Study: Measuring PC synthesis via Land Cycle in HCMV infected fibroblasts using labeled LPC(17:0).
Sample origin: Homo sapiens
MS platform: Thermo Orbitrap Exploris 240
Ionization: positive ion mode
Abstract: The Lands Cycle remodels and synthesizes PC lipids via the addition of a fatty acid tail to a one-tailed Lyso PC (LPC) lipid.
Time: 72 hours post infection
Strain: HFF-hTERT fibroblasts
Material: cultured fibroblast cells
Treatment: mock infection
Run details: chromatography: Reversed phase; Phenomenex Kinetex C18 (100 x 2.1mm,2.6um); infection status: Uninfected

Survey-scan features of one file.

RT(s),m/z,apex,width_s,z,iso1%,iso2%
745,1010.9106,3.4e5,16,1,75,-
745,914.8167,2.3e5,9,1,66,-
745,359.2048,2.1e5,633,-,-,-
745,1312.1897,2.0e5,4,1,83,39
745,931.7724,1.7e5,14,1,58,-
745,425.1741,7.5e4,13,-,-,-
745,258.2701,6.7e4,4,-,-,-
745,209.2012,6.4e4,88,-,-,-
746,944.8637,6.4e5,8,1,68,-
746,656.6339,1.3e5,4,1,46,-
746,976.8317,9.3e4,16,-,-,-
746,969.8668,6.9e4,9,-,-,-
747,661.5896,5.7e5,8,1,49,10
747,744.6654,3.2e5,6,1,49,22
747,740.7249,2.9e5,14,1,49,-
747,749.6209,1.3e5,5,-,-,-
747,975.7595,1.1e5,6,1,57,-
748,923.7462,2.4e5,8,1,63,26
748,864.8015,8.8e5,9,1,63,22
748,869.7569,2.2e5,7,1,69,24
748,828.7592,1.5e5,6,1,83,26
748,802.7427,7.8e4,4,-,-,-
748,904.7456,6.6e4,18,-,-,-
749,1339.2087,7.2e4,4,1,53,-
749,948.8919,7.7e5,13,1,74,23
749,957.7871,9.4e4,7,1,61,-
750,974.9091,7.4e5,11,-,-,-
750,764.7282,3.9e5,4,1,63,-
750,952.8323,3.9e5,6,1,63,-
750,1036.9263,3.2e5,5,1,73,29
750,736.6969,2.1e5,5,1,55,-
750,721.6608,1.6e5,3,-,-,-
750,715.5790,1.5e5,4,1,48,-
750,940.8325,1.3e5,10,1,81,-
750,383.3673,1.0e5,8,-,-,-
750,1052.8640,9.8e4,15,-,-,-
750,893.8316,7.0e4,10,-,-,-
750,1022.9107,6.6e4,8,-,-,-
750,867.8156,6.1e4,12,-,-,-
751,969.7737,6.7e4,18,-,-,-
752,975.9139,4.3e5,9,1,26,7
753,890.8171,6.5e5,9,1,64,23
754,895.7738,1.6e5,9,-,-,-
755,760.5854,6.8e5,3,1,43,-
755,732.5543,3.8e5,3,1,49,-
755,786.6010,3.5e5,3,-,-,-
755,770.6810,2.8e5,4,1,57,-
755,758.5698,1.9e5,3,-,-,-
755,788.6160,1.7e5,3,-,-,-
755,734.5698,1.5e5,4,-,-,-
755,775.6363,1.3e5,5,1,55,-
755,703.5801,1.2e5,6,1,40,-
756,854.7748,1.8e5,5,1,62,27
756,978.8479,1.2e5,11,1,80,-
756,857.7569,6.1e5,4,1,60,18
756,1012.9264,6.0e5,9,1,79,29
756,922.8795,5.0e5,4,1,56,25
756,687.6052,4.6e5,9,1,46,12
756,894.8487,2.7e5,4,1,66,24
756,933.7878,2.3e5,11,1,64,-
756,1000.9259,1.8e5,8,1,75,-
756,908.8634,1.5e5,4,1,70,-
756,998.9106,1.5e5,9,1,79,-
756,970.8788,1.3e5,12,-,-,-
756,1317.1145,9.0e4,10,1,70,-
756,1053.8680,8.7e4,5,-,-,-
756,873.7316,7.6e4,4,1,68,-
757,928.8326,9.0e5,10,1,64,30
757,766.7438,4.5e5,9,1,70,13
757,682.6499,3.2e5,5,1,47,15
757,916.8329,2.5e5,8,-,-,-
757,968.7704,1.1e5,11,-,-,-
757,680.4802,7.4e4,21,-,-,-
757,1062.9425,6.8e4,6,1,59,-
758,790.7438,1.1e5,5,1,63,-
758,663.6072,7.5e4,6,1,58,-
759,720.6656,7.3e5,5,1,52,14
759,804.7593,6.9e5,5,1,61,19
759,725.6209,4.9e5,5,1,57,15
759,917.8358,1.6e5,8,-,-,-
759,240.2686,1.1e5,4,-,-,-
759,762.7125,8.5e4,5,1,58,-
759,741.5948,6.1e4,4,-,-,-
761,899.7465,1.3e5,6,1,67,-
761,948.8950,8.5e5,5,1,68,26
761,920.8640,4.7e5,5,1,69,-
761,951.7605,5.9e4,6,1,75,-
764,708.6657,5.9e4,4,1,53,-
765,954.8482,3.0e5,9,1,73,-
765,959.8039,6.9e4,11,1,79,-
765,975.9140,4.8e5,6,-,-,-
765,946.8794,4.2e5,7,-,-,-
765,1038.9419,2.0e5,9,1,70,-
765,925.7619,1.3e5,6,1,74,-
765,751.6368,9.9e4,6,1,69,-
765,1319.1283,9.1e4,13,-,-,-
766,977.7754,6.1e4,4,1,50,-
766,670.6496,4.9e5,4,1,60,16
766,1328.2212,3.0e5,4,1,110,57
766,740.7281,2.0e5,4,1,60,-
